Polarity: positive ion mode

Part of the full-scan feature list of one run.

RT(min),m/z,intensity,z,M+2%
3.06,783.051,5.3e3,3,-
3.06,597.278,3.9e3,-,-
3.06,401.218,2.9e3,-,-
3.06,587.792,1.8e4,-,-
3.06,497.265,5.4e3,3,-
3.06,616.686,4.3e3,3,-
3.06,360.213,3.6e3,-,-
3.06,270.205,3.3e3,-,-
3.06,597.026,3.2e3,2,-
3.06,462.763,3.2e3,2,-
3.06,219.899,2.9e3,-,-
3.07,745.398,4.1e3,2,-
3.07,491.288,3.3e3,2,-
3.07,509.275,3.2e3,2,-
3.08,621.842,3.3e3,-,-
3.08,588.870,1.4e4,2,-
3.08,519.970,4.7e3,3,-
3.08,790.443,4.1e3,2,-
3.08,664.841,3.8e3,2,-
3.08,509.269,3.5e3,2,-
3.09,272.183,4.9e3,-,-
3.09,559.608,4.1e3,3,-
3.09,639.976,1.8e4,3,-
3.09,542.791,1.7e4,2,-
3.09,466.495,1.5e4,-,-
3.09,466.244,1.4e4,2,-
3.09,480.486,1.3e4,2,-
3.09,471.499,1.2e4,-,-
3.09,940.487,1.2e4,2,-
3.09,480.236,1.2e4,2,-
3.09,571.355,8.5e3,1,36
3.09,634.655,8.4e3,3,-
3.09,551.788,7.0e3,2,-
3.09,652.626,6.2e3,3,-
3.09,593.314,3.9e3,2,-
3.09,466.997,3.8e3,-,-
3.09,959.463,3.2e3,2,-
3.10,328.134,7.0e3,2,-
3.10,647.306,5.0e3,3,-
3.10,398.701,5.0e3,2,-
